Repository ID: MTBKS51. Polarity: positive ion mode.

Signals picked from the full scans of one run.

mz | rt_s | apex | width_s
612.537 | 912 | 1.0e2 | 6
658.508 | 912 | 9.7e1 | 8
499.399 | 912 | 8.4e1 | 3
640.578 | 912 | 8.3e1 | 12
501.422 | 912 | 7.8e1 | 9
381.210 | 912 | 4.3e1 | 7
689.674 | 912 | 3.7e1 | 5
174.966 | 912 | 3.7e1 | 6
680.708 | 912 | 3.5e1 | 4
586.532 | 913 | 1.7e2 | 7
561.523 | 913 | 1.4e2 | 8
471.477 | 913 | 1.1e2 | 31
617.583 | 913 | 9.1e1 | 10
513.524 | 913 | 8.5e1 | 5
623.627 | 913 | 8.4e1 | 7
457.467 | 913 | 8.2e1 | 3
583.591 | 913 | 6.8e1 | 4
692.695 | 913 | 5.6e1 | 10
596.606 | 913 | 1.5e2 | 8
475.409 | 913 | 1.1e2 | 15
461.391 | 913 | 8.2e1 | 13
663.651 | 913 | 6.5e1 | 7
409.359 | 913 | 6.4e1 | 7
688.679 | 913 | 6.4e1 | 7
383.229 | 913 | 6.3e1 | 5
583.492 | 913 | 6.2e1 | 4
414.410 | 913 | 5.6e1 | 18
327.276 | 913 | 3.6e1 | 7
514.442 | 914 | 1.3e2 | 17
644.612 | 914 | 1.2e2 | 4
573.513 | 914 | 1.1e2 | 15
664.672 | 914 | 8.4e1 | 4
716.545 | 914 | 7.6e1 | 8
651.664 | 914 | 7.2e1 | 12
698.636 | 914 | 7.2e1 | 7
615.563 | 914 | 6.8e1 | 5
380.334 | 914 | 6.4e1 | 14
668.612 | 914 | 6.4e1 | 8
430.438 | 914 | 4.5e1 | 6
702.683 | 914 | 4.2e1 | 5
694.631 | 914 | 3.8e1 | 2
183.974 | 914 | 3.7e1 | 5
678.257 | 914 | 3.5e1 | 7
529.450 | 914 | 1.3e2 | 4
459.365 | 914 | 7.6e1 | 7
555.464 | 914 | 7.4e1 | 6
513.411 | 914 | 6.9e1 | 8
673.645 | 914 | 5.6e1 | 5
432.361 | 914 | 5.2e1 | 21
491.445 | 915 | 1.6e2 | 27
545.489 | 915 | 1.4e2 | 23
582.506 | 915 | 8.9e1 | 3
156.997 | 915 | 4.7e1 | 22
542.460 | 915 | 1.9e2 | 7
502.443 | 915 | 1.7e2 | 43
513.517 | 915 | 1.1e2 | 11
609.609 | 915 | 1.0e2 | 21
500.429 | 915 | 9.8e1 | 4
111.283 | 915 | 6.5e1 | 26
354.307 | 915 | 6.0e1 | 7
457.355 | 915 | 5.6e1 | 21
700.675 | 915 | 5.4e1 | 3
111.330 | 915 | 4.6e1 | 24
327.272 | 915 | 4.5e1 | 4
283.288 | 915 | 4.2e1 | 3
418.340 | 915 | 3.7e1 | 4
630.594 | 916 | 1.6e2 | 25
442.443 | 916 | 1.4e2 | 10
112.522 | 916 | 1.3e2 | 48
141.964 | 916 | 1.3e2 | 13
571.487 | 916 | 1.1e2 | 5
110.022 | 916 | 1.0e2 | 60
391.295 | 916 | 9.6e1 | 10
702.540 | 916 | 8.7e1 | 14
115.971 | 916 | 8.4e1 | 38
335.280 | 916 | 7.5e1 | 4
485.380 | 916 | 7.3e1 | 6
101.014 | 916 | 7.1e1 | 38
101.511 | 916 | 6.1e1 | 46
245.887 | 916 | 5.6e1 | 15
584.618 | 916 | 4.6e1 | 2
400.394 | 916 | 4.4e1 | 9
553.553 | 916 | 1.5e2 | 5
451.406 | 916 | 1.1e2 | 30
396.352 | 916 | 9.7e1 | 6
619.592 | 916 | 9.5e1 | 3
696.640 | 916 | 5.5e1 | 12
616.452 | 916 | 5.4e1 | 11
186.986 | 917 | 1.6e2 | 33
630.587 | 917 | 1.5e2 | 5
624.634 | 917 | 1.3e2 | 6
595.588 | 917 | 1.3e2 | 10
585.519 | 917 | 1.1e2 | 4
629.574 | 917 | 6.9e1 | 4
444.355 | 917 | 4.6e1 | 19
620.266 | 917 | 4.4e1 | 4
547.504 | 917 | 1.8e2 | 20
469.457 | 917 | 1.7e2 | 18
568.578 | 917 | 1.7e2 | 21
656.603 | 917 | 1.1e2 | 10
485.494 | 917 | 1.0e2 | 11
100.015 | 917 | 8.8e1 | 48
420.363 | 917 | 8.0e1 | 13
589.249 | 917 | 7.6e1 | 6
313.912 | 917 | 7.3e1 | 12
113.971 | 917 | 7.2e1 | 26
537.164 | 917 | 6.0e1 | 6
641.580 | 917 | 5.9e1 | 5
702.696 | 917 | 5.0e1 | 9
494.821 | 917 | 4.8e1 | 7
422.380 | 918 | 1.1e2 | 6
486.409 | 918 | 8.5e1 | 28
583.605 | 918 | 7.8e1 | 4
397.354 | 918 | 6.0e1 | 5
519.144 | 918 | 5.9e1 | 3
398.378 | 918 | 5.6e1 | 10
156.998 | 918 | 4.6e1 | 20
270.286 | 918 | 4.1e1 | 9
596.613 | 918 | 1.5e2 | 4
410.362 | 918 | 1.4e2 | 9
488.420 | 918 | 1.4e2 | 9
554.181 | 918 | 1.2e2 | 6
503.431 | 918 | 1.2e2 | 6
445.342 | 918 | 1.1e2 | 8
670.611 | 918 | 8.5e1 | 5
486.402 | 918 | 7.4e1 | 6
401.293 | 918 | 6.8e1 | 11
568.191 | 918 | 6.4e1 | 6
415.303 | 918 | 3.9e1 | 6
622.624 | 919 | 1.9e2 | 24
650.648 | 919 | 1.6e2 | 8
372.104 | 919 | 7.6e1 | 4
663.653 | 919 | 6.1e1 | 3
398.373 | 919 | 5.8e1 | 4
569.192 | 919 | 4.1e1 | 5
714.683 | 919 | 4.0e1 | 3
663.469 | 919 | 4.0e1 | 3
590.253 | 919 | 3.8e1 | 4
440.427 | 919 | 1.5e2 | 4
513.517 | 919 | 1.1e2 | 4
541.446 | 919 | 8.6e1 | 7
499.413 | 919 | 8.1e1 | 5
746.572 | 919 | 7.0e1 | 10
790.584 | 919 | 6.1e1 | 6
373.102 | 919 | 5.3e1 | 5
716.553 | 919 | 5.1e1 | 8
457.464 | 920 | 8.1e1 | 11
527.437 | 920 | 8.0e1 | 13
673.632 | 920 | 6.6e1 | 5
555.182 | 920 | 6.5e1 | 5
666.690 | 920 | 6.1e1 | 5
710.634 | 920 | 5.6e1 | 4
174.971 | 920 | 4.4e1 | 5
453.789 | 920 | 3.9e1 | 3
341.286 | 920 | 3.7e1 | 4
256.920 | 920 | 3.5e1 | 8
610.628 | 920 | 1.4e2 | 2
243.893 | 920 | 1.1e2 | 5
640.576 | 920 | 9.4e1 | 6
638.555 | 920 | 7.2e1 | 9
659.517 | 920 | 5.5e1 | 3
679.683 | 920 | 5.3e1 | 3
519.136 | 920 | 4.5e1 | 3
623.491 | 920 | 4.1e1 | 5
467.440 | 921 | 1.8e2 | 71
660.646 | 921 | 1.4e2 | 7
557.492 | 921 | 1.1e2 | 6
631.592 | 921 | 1.0e2 | 4
487.390 | 921 | 9.0e1 | 4
643.597 | 921 | 7.2e1 | 2
671.616 | 921 | 6.1e1 | 4
472.383 | 921 | 5.9e1 | 4
665.662 | 921 | 5.8e1 | 2
429.315 | 921 | 5.0e1 | 8
444.459 | 921 | 4.9e1 | 19
338.342 | 921 | 4.6e1 | 4
744.582 | 921 | 4.3e1 | 7
327.274 | 921 | 3.6e1 | 5
138.984 | 921 | 3.4e1 | 4
598.527 | 921 | 1.8e2 | 7
141.001 | 921 | 1.5e2 | 65
656.608 | 921 | 1.2e2 | 10
554.467 | 921 | 1.2e2 | 8
461.384 | 921 | 9.6e1 | 6
635.631 | 921 | 9.5e1 | 8
472.487 | 921 | 8.3e1 | 12
698.627 | 921 | 7.7e1 | 2
690.676 | 921 | 7.4e1 | 6
610.519 | 921 | 7.2e1 | 4
592.261 | 921 | 6.0e1 | 4
413.380 | 921 | 5.7e1 | 7
724.665 | 921 | 4.8e1 | 5
484.390 | 922 | 1.7e2 | 45
555.457 | 922 | 7.1e1 | 6
394.348 | 922 | 6.7e1 | 14
457.354 | 922 | 6.0e1 | 6
357.262 | 922 | 4.7e1 | 8
700.541 | 922 | 3.9e1 | 5
421.358 | 922 | 9.5e1 | 10
411.370 | 922 | 8.5e1 | 24
